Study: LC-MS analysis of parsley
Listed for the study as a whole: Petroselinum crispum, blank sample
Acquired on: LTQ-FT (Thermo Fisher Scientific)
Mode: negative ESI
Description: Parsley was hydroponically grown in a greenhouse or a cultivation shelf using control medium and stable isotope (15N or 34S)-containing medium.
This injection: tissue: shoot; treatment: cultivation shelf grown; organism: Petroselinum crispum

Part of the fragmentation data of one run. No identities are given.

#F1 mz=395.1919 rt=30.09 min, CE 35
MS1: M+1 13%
    (349.2516,100%)
    (233.1678,39%)
    (377.3114,39%)
    (215.1602,30%)
    (241.0412,6%)
    (335.1474,5%)
    (283.1252,5%)
    (275.2469,3%)
    (263.1965,3%)
    (145.1158,3%)
    (267.9425,3%)
    (125.1609,2%)
    (375.2915,2%)

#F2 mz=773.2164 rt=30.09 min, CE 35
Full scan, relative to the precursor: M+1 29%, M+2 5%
    (341.1553,100%)
    (342.1812,67%)
    (492.2407,13%)
    (756.4255,13%)
    (752.2986,11%)
    (432.3232,7%)
    (557.7261,6%)
    (730.5778,6%)
    (729.4099,6%)
    (518.2429,6%)
    (554.2504,6%)
    (466.1428,5%)
    (479.2028,5%)
    (465.2783,4%)
    (740.4122,4%)
    (493.4431,4%)
    (636.0596,4%)
    (482.3934,3%)
    (431.1797,2%)
    (744.5474,2%)

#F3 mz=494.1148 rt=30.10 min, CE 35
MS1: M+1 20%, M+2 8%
    (431.2503,100%)
    (447.5117,4%)
    (363.9910,4%)
    (448.2061,4%)
    (455.4728,4%)
    (476.3249,3%)
    (404.1859,3%)
    (475.3655,3%)
    (344.1042,2%)
    (306.1051,2%)
    (264.1942,2%)
    (405.2495,2%)

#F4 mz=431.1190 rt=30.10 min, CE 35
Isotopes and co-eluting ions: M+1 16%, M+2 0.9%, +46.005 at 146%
    (301.1320,100%)
    (415.1913,66%)
    (136.9400,34%)
    (167.9834,28%)
    (257.0459,24%)
    (137.9232,19%)
    (283.1240,12%)
    (389.2069,10%)
    (149.9565,9%)
    (169.0778,9%)
    (300.0671,8%)
    (299.1412,7%)
    (239.1779,7%)
    (338.1640,6%)
    (179.0990,6%)
    (167.0767,5%)
    (223.1299,5%)
    (191.0077,5%)
    (337.1584,5%)
    (312.1449,4%)
    (306.1343,3%)
    (150.9456,3%)
    (388.1651,3%)
    (180.0597,2%)
    (139.0522,2%)
    (320.0818,2%)
    (124.9541,2%)
    (148.9975,2%)

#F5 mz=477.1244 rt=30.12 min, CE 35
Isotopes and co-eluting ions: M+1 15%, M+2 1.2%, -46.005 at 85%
    (431.1867,100%)
    (293.2620,18%)
    (433.1051,8%)
    (459.1623,7%)
    (456.9944,6%)
    (458.2483,5%)
    (436.7544,5%)
    (275.1200,4%)
    (387.3380,4%)
    (361.1700,4%)
    (370.9863,4%)
    (432.1879,3%)
    (440.0149,3%)
    (306.7390,3%)
    (358.2959,3%)
    (311.2119,3%)
    (147.1098,2%)
    (403.1198,2%)
    (447.0918,2%)
    (209.2070,2%)
    (233.1200,2%)

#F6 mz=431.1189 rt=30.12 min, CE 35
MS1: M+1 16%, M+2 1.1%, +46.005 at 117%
    (301.1182,100%)
    (415.2461,54%)
    (167.9741,24%)
    (136.9460,19%)
    (257.0977,17%)
    (137.9586,12%)
    (239.0708,11%)
    (300.1272,9%)
    (283.2349,8%)
    (167.0901,8%)
    (150.0085,8%)
    (169.0538,7%)
    (389.2000,6%)
    (179.0666,6%)
    (299.0590,6%)
    (223.1333,4%)
    (306.1982,4%)
    (338.1754,3%)
    (343.1764,3%)
    (387.2439,3%)
    (371.1286,3%)
    (302.1709,2%)
    (150.9302,2%)
    (149.0596,2%)
    (125.0390,2%)
    (278.1508,2%)

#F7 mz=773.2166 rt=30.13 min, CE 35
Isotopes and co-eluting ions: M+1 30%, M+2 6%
    (342.2350,100%)
    (341.1448,75%)
    (756.4714,22%)
    (432.1273,15%)
    (431.2635,14%)
    (461.7099,10%)
    (484.2994,10%)
    (730.4576,10%)
    (395.3400,7%)
    (653.2081,3%)
    (694.0928,3%)
    (304.3651,2%)
    (459.8755,2%)

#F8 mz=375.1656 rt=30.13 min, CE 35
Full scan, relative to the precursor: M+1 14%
    (330.2524,100%)
    (331.9528,33%)
    (316.2275,22%)
    (358.1116,16%)
    (196.0613,13%)
    (242.2373,10%)
    (305.8585,10%)
    (277.9639,8%)
    (314.3161,8%)
    (256.1194,6%)
    (315.1000,6%)
    (174.0040,5%)
    (184.9662,4%)
    (161.0024,4%)
    (150.9211,4%)
    (172.9273,4%)
    (181.0359,4%)
    (249.2679,3%)
    (252.0132,3%)
    (233.2181,3%)
    (260.3035,3%)
    (324.1825,3%)
    (176.8436,2%)
    (286.1732,2%)
    (254.1018,2%)
    (346.3482,2%)
    (153.1226,2%)

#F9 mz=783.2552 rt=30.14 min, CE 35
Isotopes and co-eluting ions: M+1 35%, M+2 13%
    (774.0987,100%)
    (351.2255,96%)
    (720.6249,94%)
    (739.4423,92%)
    (540.7500,52%)
    (765.7263,49%)
    (431.1579,39%)
    (637.0350,38%)
    (708.1227,37%)
    (474.9463,33%)
    (564.4930,28%)
    (419.2186,26%)
    (271.1494,23%)
    (361.2438,22%)
    (504.2802,20%)
    (253.0280,19%)
    (465.1393,19%)
    (670.5800,18%)
    (288.2168,17%)
    (476.4037,15%)
    (747.1848,13%)
    (735.6191,13%)
    (529.0534,12%)
    (583.1580,11%)
    (645.4803,10%)
    (502.9389,7%)

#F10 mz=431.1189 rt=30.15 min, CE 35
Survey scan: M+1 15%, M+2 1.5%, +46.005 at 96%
    (137.0128,100%)
    (337.2136,46%)
    (299.0511,25%)
    (277.1455,17%)
    (217.1399,13%)
    (178.9335,13%)
    (413.2595,11%)
    (319.1609,9%)
    (311.2353,8%)
    (157.0215,7%)
    (293.1817,7%)
    (161.0083,7%)
    (190.9577,6%)
    (175.0212,5%)
    (198.9194,4%)
    (385.0885,4%)
    (194.9235,3%)
    (203.0564,3%)
    (149.0929,3%)
    (255.0321,3%)
    (201.0499,2%)
    (395.1952,2%)
    (159.0790,2%)
    (368.9832,2%)

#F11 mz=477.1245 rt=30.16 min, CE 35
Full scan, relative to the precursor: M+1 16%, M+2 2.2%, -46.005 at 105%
    (431.3088,100%)
    (458.5021,17%)
    (457.1082,16%)
    (293.1241,10%)
    (447.3220,8%)
    (153.0204,6%)
    (432.4523,6%)
    (233.0146,6%)
    (300.2637,6%)
    (393.1737,6%)
    (405.1902,5%)
    (459.1922,5%)
    (337.1154,5%)
    (414.4162,5%)
    (278.9769,4%)
    (416.2943,4%)
    (357.3212,4%)
    (397.0360,4%)
    (347.1602,4%)
    (359.3206,3%)
    (387.1992,3%)
    (342.4091,3%)
    (175.9323,3%)
    (306.0987,3%)
    (143.1212,3%)
    (441.4531,3%)
    (415.3097,3%)
    (277.9945,3%)

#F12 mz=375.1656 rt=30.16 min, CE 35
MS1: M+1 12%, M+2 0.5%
    (330.2558,100%)
    (332.1247,33%)
    (358.1688,25%)
    (329.2638,16%)
    (173.9851,11%)
    (295.9849,8%)
    (252.0734,7%)
    (161.1396,7%)
    (186.0330,6%)
    (333.2450,6%)
    (242.1193,6%)
    (231.2130,5%)
    (292.2451,3%)
    (172.1747,3%)
    (273.9993,3%)
    (214.1419,3%)
    (170.1008,3%)
    (261.0787,3%)
    (207.2345,2%)
    (341.8537,2%)

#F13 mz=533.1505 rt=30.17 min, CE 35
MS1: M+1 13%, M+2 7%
    (487.1331,100%)
    (489.3708,44%)
    (515.3455,27%)
    (497.4824,21%)
    (495.2312,20%)
    (325.1828,16%)
    (437.0167,13%)
    (473.2504,13%)
    (432.2283,13%)
    (461.1155,12%)
    (514.4045,10%)
    (413.1374,9%)
    (501.1895,7%)
    (447.3558,6%)
    (394.7687,6%)
    (485.0853,6%)
    (174.9008,6%)
    (471.2424,5%)
    (253.1459,5%)
    (359.0112,5%)
    (479.3965,5%)
    (196.1927,5%)
    (361.2594,4%)
    (468.2314,4%)
    (323.0259,4%)
    (477.4096,4%)
    (294.9108,4%)
    (496.8770,4%)

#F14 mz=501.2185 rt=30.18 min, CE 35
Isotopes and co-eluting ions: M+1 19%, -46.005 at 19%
    (455.3855,100%)
    (483.1963,6%)
    (433.2424,4%)
    (457.2208,3%)
    (383.3228,2%)
    (363.3904,2%)

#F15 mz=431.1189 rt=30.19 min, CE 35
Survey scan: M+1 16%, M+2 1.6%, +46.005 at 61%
    (337.2112,100%)
    (136.8904,98%)
    (277.0573,57%)
    (299.0484,35%)
    (217.1003,25%)
    (413.2220,24%)
    (319.0660,23%)
    (156.9369,17%)
    (259.0294,9%)
    (293.2466,9%)
    (310.8448,7%)
    (174.8905,7%)
    (201.0208,6%)
    (179.0529,6%)
    (141.0257,6%)
    (161.0787,6%)
    (369.1957,5%)
    (190.9871,5%)
    (291.2834,5%)
    (150.9616,4%)
    (280.9928,4%)
    (198.9657,4%)
    (158.8590,3%)
    (195.0081,3%)
    (142.8972,3%)
    (237.0783,3%)
    (243.0237,3%)
    (283.1829,2%)

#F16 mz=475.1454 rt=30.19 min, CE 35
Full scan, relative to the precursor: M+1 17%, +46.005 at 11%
    (457.2137,100%)
    (415.2822,40%)
    (430.0787,20%)
    (175.0175,19%)
    (299.2460,18%)
    (439.2540,13%)
    (173.0092,12%)
    (357.1484,9%)
    (395.2218,9%)
    (156.9481,9%)
    (429.1633,8%)
    (369.2068,6%)
    (283.2449,6%)
    (343.2228,5%)
    (158.9508,5%)
    (341.1775,5%)
    (214.8759,4%)
    (181.1301,4%)
    (191.0993,4%)
    (337.1824,4%)
    (218.8420,3%)
    (233.0168,3%)
    (413.3316,3%)
    (281.1174,3%)
    (192.9488,3%)
    (306.2045,3%)
    (162.8343,3%)
    (254.1041,3%)

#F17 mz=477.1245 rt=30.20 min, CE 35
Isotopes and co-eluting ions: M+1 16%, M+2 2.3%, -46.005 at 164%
    (432.2555,100%)
    (431.1545,41%)
    (459.2900,34%)
    (293.1765,14%)
    (152.8633,13%)
    (337.2268,9%)
    (173.1758,8%)
    (358.2273,8%)
    (316.0958,7%)
    (310.0690,7%)
    (440.8201,7%)
    (394.4103,7%)
    (361.9498,6%)
    (297.3188,6%)
    (390.4343,6%)
    (434.3061,5%)
    (174.0962,5%)
    (415.1613,4%)
    (388.0627,3%)
    (417.1109,3%)
    (342.2921,3%)
    (177.1158,3%)
    (384.8437,3%)
    (399.4040,3%)
    (459.9475,2%)
    (441.4763,2%)
    (412.1789,2%)
    (461.4537,2%)

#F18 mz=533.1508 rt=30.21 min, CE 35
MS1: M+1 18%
    (487.1526,100%)
    (495.3752,24%)
    (515.3715,21%)
    (473.1370,20%)
    (486.4294,19%)
    (497.2371,14%)
    (489.1179,13%)
    (446.0598,10%)
    (413.3730,10%)
    (447.2840,10%)
    (325.2429,9%)
    (417.2017,9%)
    (335.2927,8%)
    (399.1747,8%)
    (418.2461,5%)
    (432.1307,5%)
    (437.0347,5%)
    (445.3295,4%)
    (443.4539,4%)
    (163.1562,4%)
    (311.1392,3%)
    (471.4192,3%)
    (455.1484,3%)
    (195.0517,3%)
    (431.1782,3%)
    (291.3344,2%)
    (514.1249,2%)
    (402.1151,2%)

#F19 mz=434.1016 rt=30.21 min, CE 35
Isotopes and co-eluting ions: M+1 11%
    (301.1446,100%)
    (415.1823,63%)
    (168.0054,29%)
    (257.0878,21%)
    (302.2122,17%)
    (416.2853,15%)
    (239.1237,12%)
    (169.0979,10%)
    (149.9905,8%)
    (283.1183,8%)
    (389.2794,7%)
    (167.0095,6%)
    (223.0820,5%)
    (178.9941,5%)
    (124.9863,4%)
    (150.9801,3%)
    (258.1449,3%)
    (343.1120,3%)
    (284.0961,3%)
    (240.2040,2%)

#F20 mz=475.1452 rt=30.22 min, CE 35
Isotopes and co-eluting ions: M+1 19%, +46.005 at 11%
    (457.2107,100%)
    (415.3075,36%)
    (173.0379,21%)
    (174.9762,18%)
    (299.1693,16%)
    (439.3178,16%)
    (395.0887,15%)
    (413.2111,12%)
    (369.0494,12%)
    (156.9592,11%)
    (214.9470,9%)
    (357.3090,8%)
    (343.3445,7%)
    (456.3076,5%)
    (136.9370,5%)
    (397.2267,4%)
    (341.2252,4%)
    (458.3028,4%)
    (339.2250,3%)
    (336.9902,3%)
    (233.1987,3%)

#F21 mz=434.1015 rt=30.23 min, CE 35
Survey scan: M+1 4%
    (301.0966,100%)
    (415.2000,64%)
    (167.9937,29%)
    (257.0874,21%)
    (302.1711,19%)
    (416.2741,17%)
    (239.0738,12%)
    (283.1747,10%)
    (169.0255,9%)
    (167.1723,8%)
    (150.0171,8%)
    (389.1678,6%)
    (179.0976,5%)
    (223.0492,4%)
    (258.1398,3%)
    (151.0097,3%)
    (125.0862,3%)
    (343.2305,3%)
    (265.1383,2%)
    (148.9822,2%)
    (284.1619,2%)

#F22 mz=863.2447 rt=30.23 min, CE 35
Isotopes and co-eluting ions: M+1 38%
    (431.2409,100%)
    (844.9046,3%)
    (842.2512,3%)
    (299.1487,3%)

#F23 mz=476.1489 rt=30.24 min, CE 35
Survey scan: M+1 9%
    (457.2105,100%)
    (415.2196,40%)
    (458.2474,29%)
    (173.0693,23%)
    (175.0629,20%)
    (156.9420,17%)
    (299.1369,17%)
    (413.2063,16%)
    (439.2899,12%)
    (416.2863,11%)
    (395.3083,9%)
    (369.3004,8%)
    (339.2073,7%)
    (215.1422,7%)
    (174.1656,6%)
    (178.9947,6%)
    (414.1996,6%)
    (357.1681,4%)
    (143.0576,4%)
    (299.9988,3%)
    (432.2963,3%)
    (191.0745,3%)
    (431.1949,3%)
    (370.1927,3%)
    (175.9922,3%)
    (281.2195,2%)
    (235.1343,2%)
    (337.2442,2%)

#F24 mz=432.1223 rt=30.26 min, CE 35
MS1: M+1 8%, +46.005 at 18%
    (301.1984,100%)
    (415.2710,84%)
    (337.2219,47%)
    (277.1417,26%)
    (168.0549,24%)
    (257.0684,23%)
    (319.2304,17%)
    (216.9406,15%)
    (239.0899,15%)
    (136.9998,14%)
    (156.9801,11%)
    (174.8857,10%)
    (167.1634,10%)
    (413.2760,9%)
    (338.1313,9%)
    (283.1512,9%)
    (278.1611,8%)
    (299.1385,7%)
    (151.0661,7%)
    (169.0460,7%)
    (160.9471,6%)
    (371.0299,6%)
    (259.0983,5%)
    (175.9010,5%)
    (201.0520,4%)
    (306.1538,4%)
    (223.0460,4%)
    (386.0914,4%)

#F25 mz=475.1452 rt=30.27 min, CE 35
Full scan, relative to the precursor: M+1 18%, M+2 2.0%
    (457.1953,100%)
    (415.1317,35%)
    (458.2394,19%)
    (299.1323,19%)
    (175.0468,18%)
    (156.9641,12%)
    (439.2963,12%)
    (413.2710,11%)
    (172.9254,11%)
    (215.0833,8%)
    (369.2425,7%)
    (395.1609,6%)
    (357.1109,5%)
    (339.1216,4%)
    (416.3334,4%)
    (440.3197,3%)
    (191.0165,3%)
    (160.9639,3%)
    (143.0355,3%)
    (275.1008,2%)

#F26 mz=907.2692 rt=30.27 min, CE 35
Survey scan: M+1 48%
    (475.3496,100%)
    (431.1816,38%)
    (863.2511,8%)
    (821.2407,6%)
    (577.0959,5%)
    (562.5626,5%)
    (861.2221,4%)
    (464.2922,4%)
    (600.3057,4%)
    (545.4324,3%)
    (888.6320,3%)
    (832.2918,3%)
    (539.3229,3%)
    (474.0884,3%)
    (864.3825,3%)
    (453.8616,2%)
    (642.4366,2%)
    (409.1319,2%)

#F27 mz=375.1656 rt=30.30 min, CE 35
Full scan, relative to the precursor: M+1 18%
    (329.2083,100%)
    (315.2444,35%)
    (172.9263,28%)
    (344.9750,25%)
    (357.1898,25%)
    (225.2179,16%)
    (338.3398,14%)
    (339.0626,14%)
    (331.2804,14%)
    (111.0747,14%)
    (219.0670,13%)
    (295.2689,9%)
    (232.0828,8%)
    (195.1557,8%)
    (246.9536,6%)
    (343.4253,6%)
    (316.8818,5%)
    (279.1686,4%)
    (179.8863,3%)
    (133.1229,3%)
    (143.0060,3%)
    (213.0110,2%)
    (274.2729,2%)
    (312.9455,2%)

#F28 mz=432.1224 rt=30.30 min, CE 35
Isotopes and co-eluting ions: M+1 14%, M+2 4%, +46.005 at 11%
    (301.2152,100%)
    (415.2115,82%)
    (337.1084,72%)
    (277.0960,49%)
    (319.0615,36%)
    (257.1544,33%)
    (338.2453,22%)
    (168.0007,20%)
    (217.0582,20%)
    (283.1133,19%)
    (137.0257,17%)
    (157.0563,15%)
    (413.1766,14%)
    (239.1237,12%)
    (174.8177,9%)
    (150.0322,9%)
    (161.0822,9%)
    (169.0366,9%)
    (343.2865,8%)
    (414.3358,8%)
    (389.2466,8%)
    (223.1223,8%)
    (306.2270,7%)
    (278.1123,7%)
    (258.9023,6%)
    (371.2636,6%)
    (124.9832,6%)
    (320.2383,6%)

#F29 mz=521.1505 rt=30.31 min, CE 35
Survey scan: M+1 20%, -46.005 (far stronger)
    (477.1762,100%)
    (503.3856,97%)
    (485.1785,70%)
    (429.2964,44%)
    (427.2413,41%)
    (455.1796,31%)
    (367.1257,24%)
    (345.2194,23%)
    (417.1987,22%)
    (459.4193,22%)
    (411.2805,21%)
    (156.9337,21%)
    (475.2999,20%)
    (272.0565,20%)
    (461.3311,20%)
    (337.3843,19%)
    (443.1112,13%)
    (245.0689,12%)
    (431.1776,11%)
    (171.0964,11%)
    (318.9974,11%)
    (315.0037,11%)
    (265.1953,10%)
    (193.0582,10%)
    (399.6668,10%)
    (235.2790,8%)
    (401.2694,8%)
    (434.9780,8%)

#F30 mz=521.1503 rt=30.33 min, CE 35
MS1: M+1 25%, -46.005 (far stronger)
    (503.2804,100%)
    (477.2615,80%)
    (429.3462,61%)
    (475.3145,60%)
    (461.4034,42%)
    (174.9791,38%)
    (459.5291,38%)
    (485.2852,31%)
    (359.3580,28%)
    (411.4662,21%)
    (415.2320,20%)
    (403.1478,20%)
    (501.2394,19%)
    (337.1581,19%)
    (203.1044,18%)
    (178.9691,16%)
    (293.3606,14%)
    (413.2433,11%)
    (367.2629,10%)
    (391.1286,10%)
    (355.2911,10%)
    (465.3181,10%)
    (306.2617,10%)
    (430.8855,9%)
    (333.2496,9%)
    (486.4766,8%)
    (445.3054,8%)
    (161.1663,8%)
